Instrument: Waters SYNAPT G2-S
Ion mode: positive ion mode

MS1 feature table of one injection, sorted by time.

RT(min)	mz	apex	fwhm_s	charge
4.01	209.923	2.6e2	12	-
4.01	120.004	2.1e2	17	-
4.02	284.296	3.5e2	12	-
4.02	214.138	2.3e2	19	-
4.02	192.939	2.3e2	14	-
4.02	162.930	2.0e2	13	-
4.02	124.948	1.1e2	20	-
4.04	281.098	2.0e2	5	-
4.04	177.953	1.9e2	9	-
4.04	97.983	1.1e2	10	-
4.05	95.966	4.0e2	5	-
4.05	177.122	3.4e2	12	-
4.05	145.029	1.4e2	15	-
4.07	130.002	2.4e2	9	-
4.07	92.960	1.9e2	13	-
4.07	220.932	1.7e2	4	-
4.08	136.070	1.7e2	27	-
4.08	86.011	1.4e2	8	-
4.08	429.251	1.9e2	6	-
4.10	182.957	4.1e2	7	-
4.10	114.959	3.1e2	6	-
4.10	98.963	3.1e2	13	-
4.10	131.076	1.8e2	5	-
4.10	110.003	1.3e2	10	-
4.10	161.006	3.9e2	19	-
4.10	140.991	2.3e2	8	-
4.10	109.963	1.7e2	9	-
4.10	142.954	1.5e2	7	-
4.10	181.118	1.5e2	9	-
4.10	182.025	1.4e2	20	-
4.12	199.177	2.8e2	5	-
4.12	133.059	1.8e2	7	-
4.12	190.928	1.6e2	10	-
4.12	86.946	1.3e2	9	-
4.13	172.128	2.7e2	9	-
4.13	170.091	2.2e2	18	-
4.13	168.948	2.1e2	7	-
4.13	127.950	1.2e2	7	-
4.15	78.978	2.0e2	6	-
4.15	93.967	1.8e2	9	-
4.15	100.926	1.5e2	10	-
4.16	90.970	1.9e2	9	-
4.20	193.925	2.2e2	21	-
4.20	201.884	1.4e2	7	-
4.20	139.959	1.2e2	6	-
4.20	138.960	1.1e2	8	-
4.20	197.124	3.2e2	14	-
4.20	125.979	2.9e2	6	-
4.22	279.865	1.9e2	2	-
4.23	171.144	4.9e2	11	-
4.23	142.960	3.0e2	3	-
4.23	181.104	2.2e2	6	-
4.23	429.249	2.1e2	7	-
4.23	120.004	1.5e2	12	-
4.23	168.008	6.9e1	4	-
4.23	104.002	4.9e2	12	-
4.23	156.036	4.1e2	5	-
4.23	138.966	2.1e2	3	-
4.23	209.926	1.9e2	8	-
4.24	284.297	4.3e2	5	-
4.24	91.046	2.6e2	2	-
4.24	114.962	1.5e2	8	-
4.24	144.986	1.4e2	5	-
4.25	140.996	3.3e2	10	-
4.25	179.059	2.5e2	8	-
4.25	131.076	2.0e2	3	-
4.25	181.927	1.2e2	3	-
4.25	209.977	2.5e2	5	-
4.25	166.953	2.2e2	28	-
4.26	191.936	4.7e2	4	-
4.26	154.976	2.8e2	2	-
4.26	190.931	2.8e2	8	-
4.26	114.958	1.7e2	9	-
4.27	111.084	2.7e2	4	-
4.27	178.986	1.1e2	7	-
4.28	192.156	4.1e2	3	-
4.28	268.910	3.2e2	9	-
4.28	195.907	3.1e2	13	-
4.28	189.935	1.5e2	9	-
4.28	138.958	1.4e2	4	-
4.29	183.109	3.9e2	5	-
4.29	159.110	1.4e2	8	-
4.29	178.118	1.3e2	4	-
4.30	100.950	4.3e2	5	-
4.30	114.999	1.6e2	8	-
4.30	135.987	1.3e2	2	-
4.30	207.980	1.3e2	6	-
4.31	112.963	2.5e2	5	-
4.31	97.985	1.9e2	15	-
4.31	170.094	1.9e2	5	-
4.31	192.141	1.1e2	7	-
4.32	217.101	3.9e2	5	-
4.32	77.032	2.0e2	2	-
4.34	222.108	6.6e1	6	-
4.35	140.989	2.5e2	6	-
4.35	174.143	2.4e2	5	-
4.35	145.029	2.2e2	4	-
4.35	181.103	2.0e2	8	-
4.35	88.974	1.3e2	5	-
4.37	199.144	1.8e2	15	-
4.38	136.916	2.2e2	9	-
4.38	163.033	1.8e2	10	-
4.41	133.059	1.2e2	12	-
4.41	130.959	1.0e2	4	-
4.41	192.154	2.9e2	8	-
4.41	149.020	2.2e2	7	-
4.41	139.957	2.0e2	17	-
4.41	142.954	1.6e2	14	-
4.41	184.880	1.4e2	16	-
4.41	124.949	1.3e2	8	-
4.43	125.980	4.4e2	5	-
4.43	118.079	3.5e2	3	-
4.43	114.962	2.0e2	12	-
4.43	96.965	2.0e2	7	-
4.43	192.936	1.9e2	9	-
4.43	285.237	1.4e2	9	-
4.43	103.950	1.2e2	9	-
4.44	182.956	3.6e2	10	-
4.44	268.907	2.3e2	16	-
4.44	220.931	9.4e1	5	-
4.44	312.328	8.7e1	9	-
4.44	222.127	8.5e1	4	-
4.44	213.887	6.8e1	3	-
4.46	190.928	2.5e2	5	-
4.46	143.952	2.4e2	12	-
4.46	105.027	2.1e2	17	-
4.46	174.144	2.1e2	12	-
4.46	157.997	1.5e2	5	-
4.46	111.961	2.8e2	4	-
4.46	214.134	1.9e2	11	-
4.48	100.925	2.5e2	7	-
4.48	183.107	2.2e2	12	-
4.48	229.137	1.5e2	13	-
4.49	138.957	1.3e2	19	-
4.50	157.077	2.5e2	2	-
4.50	131.923	2.3e2	5	-
4.50	130.001	2.1e2	9	-
4.50	91.047	1.5e2	11	-
4.50	184.989	2.6e2	4	-
4.50	214.138	2.5e2	7	-
4.50	112.964	1.8e2	5	-
4.50	163.107	1.5e2	4	-
4.50	161.126	8.8e1	5	-
4.50	86.945	8.7e1	3	-
4.51	134.936	3.0e2	5	-
4.51	118.079	2.6e2	3	-
4.51	141.928	1.7e2	13	-
4.52	179.058	2.7e2	5	-
4.52	285.242	2.1e2	7	-
4.52	219.935	1.8e2	4	-
4.52	172.146	8.1e1	5	-
4.53	192.141	1.4e2	5	-
4.53	110.001	1.4e2	4	-
4.53	181.105	1.2e2	4	-
4.55	161.091	4.2e2	2	-
4.55	144.976	2.0e2	7	-
4.55	144.987	1.5e2	17	-
4.55	190.937	8.8e1	4	-
4.56	170.972	4.6e2	3	-
4.56	219.050	3.4e2	4	-
4.56	141.977	2.9e2	27	-
4.56	150.907	1.4e2	7	-
4.56	98.964	4.5e2	2	-
4.56	142.959	3.8e2	3	-
4.56	301.080	2.5e2	3	-
4.58	95.967	2.8e2	7	-
4.58	162.932	1.7e2	5	-
4.59	139.982	5.2e2	24	-
4.59	312.326	2.3e2	5	-
4.59	230.884	2.1e2	7	-
4.59	233.096	1.8e2	21	-
4.59	174.122	1.7e2	5	-
4.62	182.130	1.3e2	7	-
4.62	138.985	1.1e2	7	-
4.63	126.964	3.7e2	7	-
4.63	138.964	2.3e2	9	-
4.63	114.965	2.2e2	6	-
4.63	94.958	2.0e2	12	-
4.63	184.880	7.2e1	6	-
4.64	143.953	1.7e2	6	-
4.65	285.238	1.7e2	5	-
4.65	235.167	1.1e2	7	-
4.66	195.117	3.0e2	17	-
4.66	140.954	1.8e2	5	-
4.66	246.860	1.7e2	10	-
4.66	285.296	1.4e2	2	-
4.66	178.118	1.3e2	7	-
4.66	155.113	8.4e1	4	-
4.66	193.925	2.6e2	4	-
4.66	184.987	2.1e2	4	-
4.66	192.945	1.9e2	6	-
4.66	429.242	1.5e2	11	-
4.67	158.956	1.8e2	7	-
4.68	134.936	2.4e2	14	-
4.68	136.915	1.9e2	4	-
4.69	219.051	3.4e2	5	-
4.69	301.075	3.1e2	9	-
4.69	199.176	2.9e2	8	-
4.69	114.962	2.8e2	3	-
4.69	154.972	2.1e2	7	-
4.69	192.934	1.7e2	12	-
4.69	216.095	1.4e2	11	-
4.69	232.887	1.3e2	2	-
4.69	106.986	8.8e1	6	-
4.69	284.292	5.1e2	11	-
4.69	192.154	3.5e2	8	-
4.69	110.003	2.2e2	3	-
4.69	125.102	1.4e2	12	-
4.70	151.916	2.7e2	13	-
4.70	142.959	2.5e2	8	-
4.71	208.128	2.7e2	3	-
4.71	197.124	2.7e2	16	-
4.71	145.029	2.0e2	5	-
4.71	122.090	1.5e2	5	-
4.71	131.075	8.1e1	4	-
4.72	156.037	4.1e2	3	-
4.72	111.962	3.1e2	6	-
4.72	181.103	1.7e2	4	-
4.72	209.977	1.5e2	14	-
4.73	182.957	4.0e2	10	-
4.73	114.958	3.1e2	8	-
4.73	161.089	1.9e2	8	-
4.73	223.903	1.4e2	7	-
4.73	232.071	1.3e2	7	-
4.73	187.121	1.1e2	7	-
4.73	157.999	1.0e2	6	-
4.73	143.953	8.9e1	4	-
4.74	154.977	2.3e2	3	-
4.75	172.972	2.6e2	13	-
4.75	192.936	2.5e2	5	-
4.75	138.983	2.1e2	2	-
4.75	100.925	1.9e2	2	-
4.75	279.862	1.4e2	3	-
4.76	116.969	3.9e2	7	-
4.76	125.979	3.3e2	9	-
4.76	192.158	2.9e2	4	-
4.76	201.882	2.5e2	4	-
4.76	144.985	2.2e2	6	-
4.76	103.949	1.7e2	15	-
4.76	116.022	1.4e2	4	-
4.77	230.888	4.9e2	6	-
4.77	130.058	4.8e2	3	-
4.77	111.085	2.1e2	12	-
4.77	176.979	1.6e2	4	-
4.79	192.141	3.0e2	4	-
4.79	120.005	2.4e2	7	-
4.79	142.954	2.2e2	9	-
4.79	118.079	1.9e2	5	-
4.79	174.122	1.6e2	9	-
4.79	260.934	1.3e2	7	-
4.83	136.925	4.4e2	12	-
4.83	172.127	1.9e2	10	-
4.83	178.117	1.5e2	10	-
4.84	192.945	2.9e2	7	-
4.84	130.960	1.8e2	16	-
4.85	209.924	3.4e2	23	-
4.85	112.949	1.8e2	11	-
4.85	181.105	1.7e2	7	-
4.85	115.000	1.3e2	7	-
4.85	177.125	1.8e2	9	-
4.85	112.960	1.6e2	3	-
4.86	100.950	2.3e2	5	-
4.86	429.245	1.1e2	9	-
4.87	122.054	9.6e1	3	-
4.87	96.964	9.4e1	4	-
4.88	139.979	3.6e2	7	-
4.88	149.017	2.9e2	12	-
4.88	177.942	2.7e2	5	-
4.88	141.930	2.6e2	3	-
4.88	130.001	2.0e2	26	-
4.88	312.325	1.8e2	15	-
4.88	193.926	1.7e2	6	-
4.88	163.032	1.6e2	4	-
4.88	90.969	1.1e2	4	-
4.88	156.037	3.9e2	9	-
4.88	233.075	2.6e2	2	-
4.88	184.988	2.1e2	12	-
4.88	105.027	2.0e2	16	-
4.88	231.080	1.6e2	14	-
4.88	167.914	1.3e2	9	-
4.88	168.948	1.2e2	5	-
4.90	218.104	4.4e2	7	-
4.90	195.116	2.4e2	12	-
4.90	158.081	2.3e2	4	-
4.90	246.859	2.1e2	4	-
4.90	279.864	2.0e2	5	-
4.90	140.955	1.1e2	6	-
4.91	181.117	1.3e2	5	-
4.91	103.948	1.1e2	10	-
4.93	138.983	1.7e2	5	-
4.93	184.881	1.6e2	9	-
4.93	136.915	1.6e2	6	-
4.93	179.985	1.3e2	8	-
4.94	125.102	3.1e2	5	-
4.94	131.923	3.0e2	9	-
4.94	301.073	2.1e2	18	-
4.95	156.035	3.6e2	7	-
4.95	143.952	2.7e2	4	-
4.95	281.098	1.1e2	11	-
4.97	138.965	2.4e2	10	-
4.97	115.957	1.5e2	10	-
4.98	158.958	2.1e2	5	-
4.98	183.091	1.4e2	13	-
4.98	152.973	1.1e2	7	-
4.98	86.947	9.1e1	5	-
5.00	116.969	3.1e2	7	-
5.00	285.242	2.5e2	8	-
5.00	199.176	2.4e2	11	-
5.00	312.328	2.0e2	7	-
5.00	176.982	1.1e2	10	-
5.00	270.914	1.1e2	9	-
5.03	124.949	4.0e2	5	-
5.03	94.958	2.8e2	5	-
5.03	142.957	2.3e2	11	-
5.03	236.936	2.1e2	13	-
5.04	171.144	4.7e2	14	-
5.04	170.112	2.5e2	8	-
5.04	229.138	2.0e2	13	-
5.04	191.937	1.6e2	4	-
5.06	179.059	2.8e2	6	-
5.06	174.144	2.2e2	12	-
5.06	156.957	1.7e2	17	-
5.06	190.930	3.2e2	6	-
5.06	192.936	2.0e2	10	-
5.06	193.927	1.6e2	5	-
5.08	161.007	3.9e2	12	-
5.08	192.945	3.2e2	9	-
5.10	413.275	2.1e2	6	-
5.10	172.127	1.5e2	8	-
5.10	88.975	1.4e2	4	-
5.10	174.146	3.0e2	6	-
5.10	140.954	1.7e2	4	-
5.10	429.250	1.7e2	3	-
5.10	282.906	1.0e2	5	-
5.11	100.950	4.6e2	2	-
5.11	166.953	2.6e2	16	-
5.11	140.989	2.0e2	5	-
5.11	218.106	1.9e2	5	-
5.11	188.123	1.4e2	3	-
5.11	121.966	9.6e1	3	-
5.13	163.033	2.2e2	2	-
5.13	97.984	1.9e2	3	-
5.13	177.123	3.3e2	4	-
5.13	114.959	2.9e2	4	-
5.13	94.959	2.5e2	4	-
5.13	122.053	2.2e2	9	-
5.13	89.933	1.4e2	10	-
5.14	230.886	4.6e2	7	-
5.14	214.137	3.3e2	4	-
5.14	140.061	2.4e2	3	-
5.14	141.929	1.9e2	2	-
5.14	190.927	1.7e2	4	-
5.14	181.106	1.4e2	12	-
5.15	173.044	2.9e2	8	-
5.15	142.960	2.8e2	6	-
5.15	92.959	1.8e2	26	-
5.15	103.949	1.7e2	9	-
5.15	201.070	1.4e2	7	-
5.15	236.936	1.0e2	6	-
5.15	170.972	4.1e2	5	-
5.15	182.956	3.7e2	2	-
5.15	301.075	3.6e2	13	-
5.15	187.090	2.6e2	4	-
5.15	204.110	2.0e2	3	-
5.15	97.953	1.4e2	9	-
5.15	150.910	8.9e1	4	-
5.16	285.241	3.2e2	3	-
5.16	109.963	2.2e2	4	-
5.16	197.126	2.0e2	9	-
5.17	195.119	4.4e2	17	-
5.17	161.094	1.4e2	3	-
5.17	177.953	1.1e2	5	-
5.18	268.910	3.4e2	10	-
5.18	154.977	2.2e2	21	-
5.18	231.082	1.3e2	4	-
5.19	114.965	2.6e2	12	-
5.19	181.927	2.5e2	9	-
5.19	190.928	2.4e2	2	-
5.20	126.981	1.7e2	2	-
5.20	89.064	1.5e2	13	-
5.21	184.988	1.7e2	12	-
5.21	429.243	1.7e2	9	-
5.21	199.144	1.3e2	5	-
5.24	218.103	2.4e2	12	-
5.24	222.955	1.5e2	5	-
5.24	112.045	9.9e1	5	-
5.25	114.958	2.7e2	6	-
5.25	246.860	1.7e2	10	-
5.25	110.001	1.5e2	10	-
5.26	195.909	3.8e2	6	-
5.26	130.960	3.8e2	5	-
5.26	220.054	3.0e2	4	-
5.26	192.143	1.7e2	9	-
5.26	258.884	1.0e2	8	-
5.27	229.139	1.8e2	6	-
5.27	88.974	1.1e2	6	-
5.28	170.090	2.0e2	10	-
5.28	233.074	2.0e2	8	-
5.29	166.954	2.2e2	7	-
5.29	171.028	2.0e2	8	-
